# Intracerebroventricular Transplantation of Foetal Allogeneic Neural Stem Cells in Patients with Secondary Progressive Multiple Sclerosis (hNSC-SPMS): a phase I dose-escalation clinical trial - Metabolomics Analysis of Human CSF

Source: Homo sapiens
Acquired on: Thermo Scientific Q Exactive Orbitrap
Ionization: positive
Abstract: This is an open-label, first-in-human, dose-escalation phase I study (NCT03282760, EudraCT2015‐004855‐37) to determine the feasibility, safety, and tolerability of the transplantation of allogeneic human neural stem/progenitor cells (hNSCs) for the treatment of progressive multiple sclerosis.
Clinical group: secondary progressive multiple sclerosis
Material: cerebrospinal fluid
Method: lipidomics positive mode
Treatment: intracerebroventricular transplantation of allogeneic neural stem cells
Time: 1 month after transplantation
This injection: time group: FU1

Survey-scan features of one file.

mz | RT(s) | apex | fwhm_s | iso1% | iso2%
304.008 | 28 | 4.4e4 | 28 | - | -
195.087 | 28 | 4.3e4 | 19 | - | -
502.316 | 29 | 2.4e5 | 6 | 35 | -
501.086 | 29 | 2.2e5 | 20 | 36 | 35
519.196 | 29 | 1.6e5 | 5 | - | -
217.105 | 29 | 1.3e5 | 72 | - | -
397.201 | 29 | 1.1e5 | 5 | - | -
672.995 | 29 | 9.5e4 | 17 | - | -
295.117 | 29 | 8.9e4 | 5 | - | -
135.080 | 29 | 7.7e4 | 5 | - | -
821.024 | 29 | 7.2e4 | 13 | - | -
680.979 | 29 | 6.6e4 | 14 | - | -
288.030 | 29 | 6.2e4 | 9 | - | -
321.085 | 29 | 5.8e4 | 6 | - | -
903.026 | 29 | 4.7e4 | 10 | - | -
696.956 | 29 | 3.8e4 | 13 | - | -
272.017 | 29 | 3.6e4 | 15 | - | -
575.016 | 30 | 2.6e5 | 20 | 30 | -
426.987 | 30 | 2.1e5 | 32 | - | -
739.021 | 30 | 1.3e5 | 14 | 33 | -
754.998 | 30 | 6.2e4 | 13 | - | -
335.125 | 30 | 5.1e4 | 44 | - | -
844.985 | 30 | 5.1e4 | 8 | - | -
762.982 | 30 | 5.0e4 | 14 | - | -
409.256 | 30 | 4.5e4 | 17 | - | -
297.006 | 30 | 4.3e4 | 14 | - | -
427.067 | 30 | 4.1e4 | 14 | - | -
699.007 | 30 | 3.9e4 | 14 | - | -
657.018 | 32 | 1.6e5 | 17 | 32 | 26
598.977 | 32 | 7.1e4 | 20 | - | -
590.993 | 33 | 1.3e5 | 19 | - | -
353.070 | 33 | 1.2e5 | 8 | - | -
198.989 | 33 | 5.6e4 | 41 | - | -
147.113 | 33 | 4.5e4 | 20 | - | -
508.990 | 34 | 2.3e5 | 23 | 17 | -
360.958 | 34 | 4.9e4 | 39 | - | -
363.156 | 34 | 4.8e4 | 17 | - | -
452.998 | 36 | 8.4e4 | 26 | - | -
183.011 | 36 | 5.9e4 | 44 | - | -
617.005 | 36 | 4.8e4 | 18 | - | -
355.028 | 37 | 1.6e5 | 8 | - | -
206.027 | 37 | 1.2e5 | 45 | - | -
241.036 | 37 | 7.3e4 | 77 | - | -
361.036 | 37 | 7.2e4 | 9 | - | -
363.955 | 37 | 6.3e4 | 44 | - | -
535.002 | 37 | 6.3e4 | 17 | - | -
415.151 | 37 | 5.5e4 | 13 | - | -
281.952 | 37 | 5.3e4 | 52 | - | -
357.025 | 37 | 3.0e4 | 5 | - | -
289.993 | 37 | 2.7e4 | 10 | - | -
466.980 | 37 | 2.5e4 | 22 | - | -
471.214 | 37 | 1.9e4 | 6 | - | -
370.995 | 38 | 5.6e4 | 28 | - | -
505.198 | 38 | 4.8e4 | 19 | - | -
435.055 | 38 | 3.3e4 | 5 | - | -
173.078 | 38 | 2.7e4 | 40 | - | -
225.072 | 38 | 2.4e4 | 9 | - | -
358.066 | 38 | 2.3e4 | 8 | - | -
148.133 | 38 | 1.9e4 | 8 | - | -
286.037 | 39 | 8.1e4 | 6 | - | -
407.101 | 39 | 6.8e4 | 5 | - | -
391.091 | 39 | 3.6e4 | 9 | - | -
155.118 | 39 | 2.1e4 | 8 | - | -
323.065 | 41 | 2.7e5 | 8 | 30 | 26
288.992 | 41 | 1.4e5 | 36 | - | -
345.047 | 41 | 1.2e5 | 8 | - | -
309.206 | 41 | 1.1e5 | 5 | - | -
279.030 | 41 | 9.6e4 | 8 | - | -
339.042 | 41 | 7.7e4 | 6 | - | -
345.059 | 41 | 6.0e4 | 8 | - | -
367.041 | 41 | 5.6e4 | 5 | - | -
287.035 | 41 | 5.4e4 | 6 | - | -
326.064 | 41 | 4.7e4 | 9 | - | -
385.119 | 41 | 4.3e4 | 5 | - | -
361.024 | 41 | 4.2e4 | 5 | - | -
367.029 | 41 | 4.1e4 | 6 | - | -
331.188 | 41 | 3.3e4 | 8 | - | -
154.120 | 41 | 2.9e4 | 37 | - | -
369.262 | 41 | 2.9e4 | 5 | - | -
153.102 | 41 | 2.4e4 | 10 | - | -
206.989 | 41 | 2.4e4 | 30 | - | -
218.107 | 41 | 2.2e4 | 12 | - | -
222.005 | 42 | 8.6e4 | 45 | - | -
568.999 | 42 | 2.4e4 | 30 | - | -
168.113 | 42 | 2.3e4 | 34 | - | -
384.977 | 42 | 2.3e4 | 31 | - | -
362.957 | 43 | 3.9e4 | 39 | - | -
139.988 | 43 | 2.2e4 | 6 | - | -
209.128 | 43 | 2.0e4 | 26 | - | -
144.102 | 43 | 2.0e4 | 8 | - | -
329.126 | 45 | 2.4e5 | 8 | - | -
288.078 | 45 | 7.9e4 | 6 | - | -
208.031 | 45 | 6.6e4 | 11 | - | -
289.076 | 45 | 6.4e4 | 5 | - | -
441.060 | 45 | 5.4e4 | 5 | - | -
270.068 | 45 | 5.0e4 | 8 | - | -
489.071 | 45 | 3.9e4 | 15 | - | -
596.223 | 45 | 2.7e4 | 34 | - | -
169.133 | 45 | 2.5e4 | 34 | - | -
215.125 | 45 | 1.8e4 | 17 | - | -
